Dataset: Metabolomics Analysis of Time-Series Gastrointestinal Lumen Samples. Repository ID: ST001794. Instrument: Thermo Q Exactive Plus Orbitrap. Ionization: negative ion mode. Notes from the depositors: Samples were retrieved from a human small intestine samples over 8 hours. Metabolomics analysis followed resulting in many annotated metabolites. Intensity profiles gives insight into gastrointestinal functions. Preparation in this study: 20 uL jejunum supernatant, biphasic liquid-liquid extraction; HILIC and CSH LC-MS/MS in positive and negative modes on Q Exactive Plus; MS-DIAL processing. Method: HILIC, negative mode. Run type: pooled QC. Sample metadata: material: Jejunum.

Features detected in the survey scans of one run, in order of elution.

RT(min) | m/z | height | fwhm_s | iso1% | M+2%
8.02 | 337.077 | 1.6e5 | 2 | 14 | -
8.02 | 245.042 | 1.4e5 | 3 | 8 | 28
8.03 | 233.077 | 2.3e5 | 3 | 10 | -
8.04 | 173.044 | 4.0e5 | 2 | 9 | -
8.04 | 318.166 | 2.9e5 | 3 | 15 | -
8.04 | 205.064 | 2.9e5 | 3 | 7 | -
8.04 | 288.156 | 2.4e5 | 3 | 11 | -
8.04 | 215.055 | 1.3e5 | 3 | - | -
8.04 | 302.171 | 1.1e5 | 5 | 13 | -
8.04 | 241.032 | 1.0e5 | 2 | - | -
8.04 | 259.129 | 7.3e5 | 2 | 12 | -
8.04 | 245.113 | 4.6e5 | 2 | 12 | -
8.04 | 115.919 | 2.0e5 | 12 | - | -
8.05 | 185.092 | 7.4e5 | 3 | 9 | -
8.05 | 316.150 | 1.3e5 | 3 | - | -
8.06 | 292.130 | 1.7e5 | 3 | 21 | -
8.06 | 353.155 | 1.4e5 | 4 | 16 | -
8.06 | 219.044 | 1.1e5 | 8 | - | -
8.06 | 242.077 | 9.4e4 | 2 | - | -
8.07 | 61.987 | 1.6e5 | 6 | - | -
8.08 | 241.080 | 2.6e5 | 4 | 10 | -
8.08 | 302.135 | 1.3e5 | 3 | 14 | -
8.08 | 111.007 | 1.1e5 | 1 | - | -
8.08 | 262.978 | 1.0e5 | 2 | - | -
8.10 | 257.054 | 6.0e5 | 3 | 8 | 32
8.10 | 267.083 | 5.8e5 | 3 | 9 | -
8.10 | 275.070 | 3.3e5 | 3 | 12 | -
8.10 | 281.113 | 1.7e5 | 3 | 12 | -
8.12 | 245.113 | 6.8e5 | 3 | 11 | -
8.12 | 258.145 | 6.2e5 | 3 | 12 | -
8.12 | 132.866 | 2.4e5 | 11 | - | -
8.12 | 171.040 | 2.1e5 | 3 | - | -
8.12 | 345.177 | 1.1e5 | 6 | 20 | -
8.13 | 259.129 | 4.4e5 | 2 | 11 | -
8.13 | 337.077 | 7.1e5 | 3 | 13 | 2
8.13 | 324.080 | 2.8e5 | 3 | 14 | -
8.13 | 301.151 | 1.5e5 | 3 | 12 | -
8.13 | 392.068 | 1.0e5 | 3 | - | -
8.14 | 147.028 | 2.3e5 | 10 | - | -
8.14 | 363.054 | 1.0e5 | 4 | 10 | -
8.14 | 89.023 | 5.7e5 | 4 | - | -
8.16 | 288.156 | 6.9e5 | 3 | 13 | -
8.16 | 285.106 | 1.9e5 | 3 | 11 | -
8.16 | 277.122 | 1.1e5 | 2 | - | -
8.17 | 403.219 | 2.8e5 | 3 | 19 | -
8.17 | 237.087 | 2.1e5 | 2 | 10 | -
8.17 | 263.106 | 1.6e5 | 6 | 12 | -
8.17 | 61.987 | 1.4e5 | 3 | - | -
8.17 | 144.029 | 2.7e5 | 3 | - | -
8.18 | 278.114 | 1.8e5 | 4 | 16 | -
8.19 | 113.023 | 1.4e5 | 2 | - | -
8.19 | 261.028 | 1.0e5 | 2 | - | -
8.20 | 130.061 | 7.0e5 | 2 | 4 | -
8.20 | 174.076 | 5.2e5 | 3 | 8 | -
8.20 | 227.103 | 3.1e5 | 4 | 11 | -
8.20 | 133.079 | 3.1e5 | 2 | - | -
8.20 | 201.067 | 2.6e5 | 3 | 9 | -
8.20 | 283.113 | 2.0e5 | 2 | - | -
8.20 | 286.132 | 1.6e5 | 2 | - | -
8.20 | 463.266 | 1.5e5 | 4 | 30 | -
8.20 | 130.086 | 1.0e5 | 6 | - | -
8.20 | 188.020 | 9.7e4 | 3 | - | -
8.21 | 91.058 | 6.5e5 | 2 | 4 | -
8.21 | 198.048 | 6.1e5 | 3 | 5 | -
8.21 | 276.101 | 4.2e5 | 3 | 11 | -
8.21 | 119.033 | 3.5e5 | 2 | - | -
8.21 | 129.018 | 2.8e5 | 3 | 6 | -
8.21 | 316.150 | 1.7e5 | 6 | 17 | -
8.21 | 266.036 | 1.1e5 | 3 | - | -
8.21 | 177.039 | 1.1e5 | 4 | - | -
8.21 | 100.932 | 4.8e5 | 9 | - | -
8.21 | 235.075 | 4.6e5 | 2 | 7 | -
8.21 | 113.023 | 2.3e5 | 3 | - | -
8.21 | 287.051 | 2.2e5 | 2 | - | -
8.21 | 314.099 | 1.3e5 | 2 | - | -
8.21 | 656.361 | 1.1e5 | 3 | 41 | -
8.22 | 92.064 | 5.0e5 | 2 | - | -
8.22 | 172.957 | 3.4e5 | 4 | - | -
8.22 | 61.987 | 3.0e5 | 5 | - | -
8.22 | 341.108 | 2.9e5 | 4 | 10 | -
8.22 | 87.007 | 2.7e5 | 5 | - | -
8.22 | 311.098 | 2.6e5 | 4 | 16 | -
8.22 | 132.866 | 2.3e5 | 6 | - | -
8.22 | 101.023 | 2.2e5 | 6 | - | -
8.22 | 312.156 | 2.1e5 | 3 | 16 | -
8.22 | 357.103 | 2.0e5 | 3 | 16 | -
8.22 | 277.992 | 1.8e5 | 3 | - | -
8.22 | 383.166 | 1.5e5 | 2 | - | -
8.22 | 274.973 | 1.4e5 | 3 | - | -
8.22 | 487.251 | 1.2e5 | 3 | - | -
8.22 | 175.023 | 1.2e5 | 5 | - | -
8.22 | 315.166 | 9.6e4 | 4 | - | -
8.22 | 216.017 | 9.4e4 | 2 | - | -
8.23 | 367.102 | 3.1e5 | 5 | - | -
8.23 | 347.074 | 2.9e5 | 6 | 13 | 27
8.23 | 387.113 | 2.9e5 | 4 | 15 | -
8.23 | 129.018 | 2.8e5 | 17 | - | -
8.23 | 352.103 | 2.4e5 | 5 | 38 | -
8.23 | 219.050 | 2.2e5 | 6 | 14 | -
8.23 | 271.090 | 2.1e5 | 3 | - | -
8.23 | 278.998 | 2.0e5 | 3 | - | -
8.23 | 330.166 | 2.0e5 | 3 | - | -
8.23 | 221.066 | 2.0e5 | 4 | - | -
8.23 | 140.985 | 1.9e5 | 3 | - | -
8.23 | 188.940 | 1.8e5 | 50 | - | -
8.23 | 75.007 | 1.7e5 | 23 | - | -
8.23 | 318.109 | 1.7e5 | 3 | 8 | -
8.23 | 205.034 | 1.5e5 | 5 | - | -
8.23 | 545.219 | 1.4e5 | 2 | - | -
8.23 | 233.935 | 1.2e5 | 47 | - | -
8.23 | 425.188 | 1.1e5 | 2 | - | -
8.23 | 263.076 | 1.1e5 | 4 | - | -
8.23 | 116.070 | 9.8e4 | 6 | - | -
8.24 | 267.083 | 6.6e5 | 2 | - | -
8.24 | 116.927 | 5.4e5 | 6 | - | -
8.24 | 257.054 | 4.3e5 | 3 | - | -
8.24 | 196.071 | 2.4e5 | 2 | - | -
8.24 | 259.051 | 1.3e5 | 3 | - | -
8.24 | 378.088 | 1.1e5 | 5 | - | -
8.24 | 180.972 | 1.0e5 | 9 | - | -
8.24 | 245.077 | 9.9e4 | 2 | - | -
8.25 | 313.113 | 1.8e5 | 5 | - | -
8.25 | 359.119 | 1.7e5 | 3 | 16 | -
8.25 | 544.273 | 1.3e5 | 3 | 26 | -
8.25 | 208.933 | 9.5e4 | 11 | - | -
8.25 | 349.090 | 4.4e5 | 3 | 13 | 29
8.25 | 237.087 | 2.7e5 | 3 | 14 | -
8.25 | 298.101 | 2.0e5 | 3 | - | -
8.25 | 248.960 | 1.9e5 | 8 | - | -
8.25 | 262.086 | 1.6e5 | 3 | - | -
8.27 | 267.145 | 6.8e5 | 3 | 13 | -
8.27 | 634.283 | 1.2e5 | 3 | 33 | -
8.27 | 65.013 | 1.1e5 | 31 | - | -
8.28 | 89.023 | 4.7e5 | 4 | - | -
8.28 | 267.095 | 2.5e5 | 3 | 11 | -
8.28 | 335.083 | 1.1e5 | 3 | - | -
8.29 | 279.098 | 4.9e5 | 3 | 15 | -
8.29 | 261.087 | 1.2e5 | 3 | - | -
8.29 | 618.309 | 1.5e5 | 3 | 29 | -
8.29 | 310.065 | 9.7e4 | 3 | - | -
8.30 | 318.166 | 5.0e5 | 3 | 15 | -
8.30 | 319.079 | 1.3e5 | 3 | 18 | -
8.30 | 110.984 | 1.9e5 | 1 | - | -
8.31 | 221.005 | 3.2e5 | 4 | 7 | 10
8.31 | 379.161 | 1.3e5 | 3 | 19 | -
8.31 | 298.061 | 9.6e4 | 5 | - | -
8.31 | 78.957 | 3.0e5 | 2 | - | -
8.31 | 402.198 | 1.2e5 | 3 | 17 | -
8.32 | 359.156 | 1.7e5 | 3 | 15 | -
8.32 | 132.866 | 2.5e5 | 4 | - | -
8.32 | 149.044 | 1.7e5 | 3 | - | -
8.32 | 277.085 | 1.6e5 | 4 | 13 | -
8.33 | 239.076 | 3.0e5 | 3 | 10 | -
8.33 | 61.987 | 1.6e5 | 5 | - | -
8.34 | 110.984 | 6.2e5 | 6 | - | -
8.34 | 78.957 | 5.0e5 | 3 | - | -
8.34 | 133.049 | 4.0e5 | 3 | - | -
8.34 | 274.140 | 2.2e5 | 3 | - | -
8.35 | 304.150 | 7.1e5 | 3 | 12 | 2
8.35 | 235.075 | 2.5e5 | 3 | 8 | -
8.35 | 316.150 | 1.4e5 | 5 | - | -
8.35 | 127.050 | 1.1e5 | 2 | - | -
8.36 | 178.971 | 2.3e5 | 4 | - | -
8.36 | 89.023 | 4.3e5 | 7 | - | -
8.36 | 465.079 | 1.1e5 | 6 | - | -
8.37 | 360.177 | 2.7e5 | 3 | 17 | -
8.38 | 288.156 | 1.4e5 | 3 | 16 | -
8.38 | 295.066 | 3.8e5 | 3 | 13 | 3
8.38 | 373.172 | 2.8e5 | 4 | 18 | -
8.39 | 186.037 | 6.5e5 | 6 | 6 | -
8.39 | 138.969 | 2.1e5 | 2 | - | -
8.40 | 133.049 | 4.0e5 | 10 | - | -
8.40 | 267.145 | 3.5e5 | 3 | 16 | -
8.40 | 171.076 | 3.2e5 | 2 | - | -
8.40 | 176.008 | 1.7e5 | 4 | - | -
8.40 | 252.025 | 1.7e5 | 4 | - | -
8.40 | 430.155 | 1.3e5 | 3 | 23 | -
8.40 | 327.078 | 1.0e5 | 4 | - | -
8.41 | 258.978 | 6.4e5 | 4 | 10 | 3
8.41 | 264.122 | 5.6e5 | 3 | 10 | -
8.41 | 74.023 | 4.1e5 | 4 | - | -
8.41 | 298.113 | 2.8e5 | 4 | 13 | -
8.41 | 122.074 | 2.5e5 | 4 | - | -
8.41 | 346.161 | 1.9e5 | 3 | 12 | -
8.41 | 233.929 | 1.5e5 | 49 | - | -
8.41 | 308.124 | 1.4e5 | 3 | - | -
8.41 | 61.987 | 1.4e5 | 5 | - | -
8.41 | 249.061 | 1.2e5 | 3 | - | -
8.41 | 332.109 | 9.5e4 | 4 | - | -
8.42 | 274.140 | 3.8e5 | 6 | 11 | -
8.42 | 345.177 | 2.8e5 | 4 | 12 | -
8.42 | 264.010 | 2.3e5 | 4 | 9 | -
8.42 | 75.029 | 1.4e5 | 3 | - | -
8.42 | 182.056 | 1.3e5 | 2 | - | -
8.42 | 269.153 | 1.1e5 | 3 | - | -
8.42 | 303.145 | 1.1e5 | 4 | - | -
8.42 | 242.114 | 1.1e5 | 2 | - | -
8.42 | 305.063 | 9.9e4 | 5 | - | -
8.42 | 191.068 | 2.4e5 | 6 | - | -
8.43 | 286.140 | 1.2e5 | 3 | - | -
8.44 | 388.183 | 1.6e5 | 5 | - | -
8.45 | 574.283 | 2.2e5 | 3 | 26 | -
8.45 | 367.138 | 1.9e5 | 3 | 21 | 33
8.46 | 309.108 | 3.7e5 | 3 | 16 | -
8.46 | 116.927 | 2.7e5 | 4 | - | -
8.46 | 260.124 | 2.3e5 | 3 | 12 | -
8.46 | 227.064 | 1.4e5 | 3 | 11 | -
8.46 | 300.005 | 1.0e5 | 2 | - | -
8.46 | 501.193 | 9.7e4 | 2 | 48 | -
8.48 | 295.093 | 4.1e5 | 3 | 12 | -
8.48 | 230.114 | 3.6e5 | 3 | 10 | -
8.48 | 294.109 | 1.7e5 | 3 | 15 | -
8.48 | 271.090 | 1.4e5 | 3 | 12 | -
8.48 | 173.092 | 1.1e5 | 4 | - | -
8.48 | 292.097 | 1.0e5 | 2 | - | -
8.48 | 372.188 | 1.0e5 | 3 | 15 | -
8.49 | 545.219 | 2.2e5 | 5 | 27 | -
8.49 | 263.106 | 1.4e5 | 3 | 15 | -
8.50 | 379.100 | 6.4e5 | 3 | 13 | 32
8.50 | 343.123 | 2.5e5 | 3 | 15 | -
8.50 | 389.129 | 2.1e5 | 3 | 16 | -
8.51 | 316.150 | 2.4e5 | 3 | 17 | -
8.51 | 301.151 | 1.6e5 | 4 | 12 | -
8.51 | 375.069 | 1.4e5 | 5 | 17 | -
8.52 | 116.927 | 3.0e5 | 3 | - | -
8.52 | 129.018 | 3.0e5 | 3 | 6 | -
8.52 | 318.166 | 2.0e5 | 3 | 16 | -
8.52 | 387.187 | 1.2e5 | 3 | - | -
8.52 | 232.931 | 5.2e5 | 50 | - | -
8.52 | 313.113 | 3.9e5 | 3 | 12 | -
8.52 | 332.145 | 3.1e5 | 2 | 14 | -
8.52 | 224.076 | 2.8e5 | 3 | 10 | -
8.52 | 163.060 | 2.3e5 | 4 | 6 | -
8.52 | 214.048 | 2.2e5 | 2 | - | -
8.52 | 236.076 | 2.1e5 | 2 | 7 | -
8.52 | 359.118 | 2.0e5 | 3 | 14 | -
8.52 | 207.050 | 1.8e5 | 6 | 11 | -
8.52 | 61.987 | 1.6e5 | 2 | - | -
8.52 | 260.957 | 1.5e5 | 2 | - | -
8.52 | 143.950 | 1.1e5 | 47 | - | -
8.52 | 464.177 | 1.0e5 | 3 | 20 | -
8.53 | 290.087 | 5.4e5 | 10 | 11 | -
8.53 | 302.135 | 2.1e5 | 7 | 13 | -
8.53 | 365.145 | 1.9e5 | 2 | 18 | -
8.53 | 345.177 | 1.2e5 | 4 | - | -
8.53 | 157.930 | 1.1e5 | 20 | - | -
8.54 | 287.135 | 5.7e5 | 3 | 13 | -
8.54 | 281.087 | 3.4e5 | 3 | 9 | -
8.54 | 267.098 | 1.1e5 | 3 | 19 | -
8.55 | 409.095 | 1.8e5 | 7 | - | -
8.55 | 244.129 | 4.0e5 | 3 | 11 | -
8.55 | 629.251 | 2.0e5 | 2 | 26 | -
8.55 | 453.100 | 1.9e5 | 4 | - | -
8.55 | 623.203 | 1.4e5 | 2 | 29 | -
8.56 | 460.166 | 6.5e5 | 3 | 17 | 4
8.56 | 586.245 | 3.6e5 | 2 | 26 | -
8.56 | 100.932 | 3.4e5 | 4 | - | -
8.56 | 465.197 | 2.2e5 | 3 | 23 | -
8.56 | 609.213 | 1.2e5 | 3 | 30 | -
8.56 | 426.124 | 3.4e5 | 3 | 15 | -
8.56 | 489.145 | 3.4e5 | 4 | 22 | 3
8.56 | 132.866 | 3.1e5 | 11 | - | -
8.56 | 533.134 | 2.6e5 | 4 | 22 | -
8.56 | 695.202 | 2.5e5 | 4 | 36 | -
8.56 | 96.778 | 2.5e5 | 2 | - | -
8.56 | 475.165 | 2.5e5 | 3 | 16 | -
8.56 | 751.211 | 2.0e5 | 3 | 27 | -
8.56 | 719.201 | 1.8e5 | 4 | 28 | 37
8.56 | 549.166 | 1.7e5 | 4 | 24 | -
8.56 | 436.030 | 1.7e5 | 3 | 23 | -
8.56 | 431.139 | 1.6e5 | 4 | 15 | -
8.56 | 505.176 | 1.3e5 | 4 | 23 | -
8.56 | 575.181 | 1.3e5 | 4 | 22 | -
8.56 | 96.780 | 1.1e5 | 3 | - | -
8.56 | 729.229 | 1.1e5 | 2 | 27 | -
8.56 | 85.277 | 9.7e4 | 3 | - | -
8.58 | 573.213 | 3.4e5 | 2 | 27 | -
8.58 | 602.240 | 1.4e5 | 3 | 28 | -
8.58 | 595.195 | 1.2e5 | 3 | 31 | -
8.59 | 365.071 | 3.7e5 | 4 | 15 | -
8.59 | 260.124 | 1.9e5 | 3 | 11 | -
8.59 | 213.087 | 1.9e5 | 3 | 10 | -
8.59 | 133.049 | 1.8e5 | 1 | - | -
8.59 | 632.203 | 1.6e5 | 5 | 27 | -
8.59 | 459.043 | 1.4e5 | 5 | - | -
8.59 | 523.088 | 1.3e5 | 6 | 18 | -
8.60 | 243.098 | 6.6e5 | 2 | 13 | -
8.60 | 585.213 | 1.3e5 | 2 | 18 | -
8.60 | 445.072 | 1.1e5 | 7 | - | -
8.60 | 531.203 | 2.9e5 | 3 | 21 | 5
8.60 | 385.098 | 1.6e5 | 3 | 17 | -
8.60 | 61.987 | 9.7e4 | 2 | - | -
8.61 | 308.124 | 1.1e5 | 2 | - | -
8.61 | 225.060 | 1.1e5 | 3 | - | -
8.61 | 189.087 | 7.4e5 | 3 | 6 | -
8.61 | 133.049 | 2.5e5 | 1 | 7 | -
8.61 | 339.092 | 1.2e5 | 3 | 18 | -
8.62 | 375.069 | 1.4e5 | 4 | 14 | -
8.62 | 145.060 | 1.1e5 | 3 | - | -
8.62 | 241.092 | 1.1e5 | 3 | - | -
8.63 | 349.090 | 1.6e5 | 3 | 13 | 31
8.63 | 215.032 | 1.5e5 | 4 | - | -
8.63 | 359.156 | 1.2e5 | 3 | 17 | -
8.63 | 61.987 | 1.1e5 | 2 | - | -
8.63 | 377.107 | 9.5e4 | 3 | 13 | -
8.63 | 132.866 | 2.6e5 | 3 | - | -
8.63 | 133.049 | 2.6e5 | 2 | - | -
8.63 | 261.061 | 1.5e5 | 12 | - | -
8.63 | 313.113 | 1.0e5 | 4 | - | -
8.65 | 89.023 | 4.3e5 | 11 | 4 | 2
8.65 | 643.341 | 1.2e5 | 3 | 33 | -
8.66 | 179.055 | 7.1e5 | 4 | 6 | -
8.66 | 119.033 | 1.5e5 | 13 | - | -
8.67 | 113.023 | 2.6e5 | 2 | 7 | -
8.67 | 584.230 | 2.1e5 | 4 | 26 | -
8.68 | 306.082 | 2.1e5 | 3 | 13 | -
8.68 | 232.025 | 1.9e5 | 3 | - | -
8.68 | 373.172 | 1.6e5 | 4 | 19 | -
8.68 | 506.153 | 4.9e5 | 3 | 24 | -
8.68 | 265.093 | 2.0e5 | 3 | 14 | -
8.68 | 587.158 | 1.7e5 | 2 | 23 | -
8.69 | 229.082 | 2.6e5 | 3 | 9 | -
8.69 | 350.971 | 9.9e4 | 3 | - | -
8.70 | 127.050 | 4.3e5 | 1 | - | -
8.70 | 128.034 | 1.7e5 | 1 | 12 | -
8.70 | 370.087 | 1.3e5 | 3 | - | -
8.71 | 346.161 | 1.5e5 | 5 | - | -
8.71 | 290.087 | 2.5e5 | 3 | - | -
8.71 | 332.145 | 2.4e5 | 6 | - | -
8.72 | 128.034 | 5.3e5 | 3 | 4 | -
8.72 | 353.072 | 1.6e5 | 4 | 12 | -
8.72 | 264.108 | 1.5e5 | 7 | 10 | -
8.72 | 374.156 | 1.0e5 | 4 | - | -
8.73 | 313.112 | 6.7e5 | 4 | 9 | 2
8.73 | 193.034 | 5.3e5 | 9 | 9 | -
8.73 | 181.070 | 2.9e5 | 8 | - | -
8.73 | 331.994 | 2.5e5 | 5 | - | -
8.73 | 237.061 | 2.5e5 | 3 | - | -
8.73 | 131.075 | 2.3e5 | 3 | - | -
8.73 | 146.057 | 2.3e5 | 4 | - | -
8.73 | 291.130 | 2.2e5 | 3 | - | -
8.73 | 407.195 | 2.1e5 | 3 | 17 | -
8.73 | 296.161 | 1.9e5 | 3 | - | -
8.73 | 171.076 | 1.5e5 | 6 | - | -
8.73 | 245.033 | 1.4e5 | 2 | - | -
8.73 | 132.081 | 1.4e5 | 2 | - | -
8.73 | 109.039 | 1.2e5 | 4 | - | -
8.73 | 361.172 | 1.1e5 | 3 | - | -
8.74 | 318.143 | 5.3e5 | 4 | 10 | -
8.74 | 543.277 | 3.5e5 | 3 | 24 | -
8.74 | 543.203 | 2.7e5 | 3 | 27 | -
8.74 | 318.130 | 1.8e5 | 2 | - | -
8.74 | 572.267 | 1.2e5 | 2 | - | -
8.74 | 272.124 | 1.1e5 | 3 | - | -
8.74 | 285.989 | 2.8e5 | 5 | 11 | -
8.74 | 146.044 | 1.1e5 | 3 | - | -
8.75 | 260.124 | 4.1e5 | 3 | 10 | -
8.75 | 203.019 | 9.4e4 | 6 | - | -
8.76 | 213.048 | 3.9e5 | 6 | - | -
8.76 | 294.109 | 3.6e5 | 3 | 15 | -
8.76 | 357.177 | 2.8e5 | 3 | 15 | -
8.76 | 218.079 | 1.6e5 | 4 | - | -
8.76 | 395.156 | 1.3e5 | 3 | 19 | -
8.76 | 403.182 | 1.1e5 | 4 | 26 | -
8.76 | 570.214 | 9.9e4 | 8 | 24 | -
8.77 | 317.146 | 1.6e5 | 3 | - | -
8.77 | 349.089 | 1.0e5 | 3 | - | -
8.77 | 132.866 | 2.1e5 | 8 | - | -
8.77 | 437.167 | 1.9e5 | 3 | 21 | -
8.78 | 236.077 | 1.2e5 | 6 | - | -
8.78 | 106.046 | 1.2e5 | 2 | - | -
8.78 | 444.209 | 1.1e5 | 4 | - | -
8.79 | 228.098 | 3.6e5 | 6 | 12 | -
8.79 | 100.932 | 2.7e5 | 10 | - | -
8.79 | 272.086 | 2.4e5 | 3 | - | -
8.79 | 243.098 | 2.4e5 | 6 | 12 | -
8.79 | 275.104 | 1.8e5 | 4 | - | -
8.79 | 147.028 | 5.6e5 | 20 | 6 | -
8.79 | 237.061 | 3.4e5 | 3 | - | -
8.79 | 74.023 | 3.3e5 | 2 | - | -
8.79 | 163.060 | 3.1e5 | 12 | - | -
8.79 | 75.029 | 2.8e5 | 2 | - | -
8.79 | 116.927 | 2.7e5 | 11 | - | -
8.79 | 330.130 | 1.7e5 | 5 | 20 | -
8.80 | 234.078 | 6.3e5 | 3 | 7 | -
8.80 | 244.962 | 4.9e5 | 4 | - | -
8.80 | 247.981 | 4.8e5 | 4 | - | -
8.80 | 418.193 | 3.7e5 | 3 | 16 | -
8.80 | 231.059 | 3.2e5 | 3 | 8 | -
8.80 | 237.096 | 2.8e5 | 3 | - | -
8.81 | 304.150 | 6.3e5 | 3 | 14 | -
8.81 | 531.203 | 6.3e5 | 3 | 26 | -
8.81 | 295.093 | 1.1e5 | 3 | - | -
8.81 | 216.098 | 1.0e5 | 2 | - | -
8.82 | 448.167 | 2.2e5 | 3 | - | -
8.82 | 451.186 | 2.1e5 | 3 | 19 | -
8.82 | 254.981 | 1.9e5 | 2 | - | -
8.82 | 332.145 | 1.5e5 | 3 | 16 | -
8.82 | 533.220 | 1.2e5 | 2 | - | -
8.83 | 290.135 | 6.0e5 | 3 | 11 | -
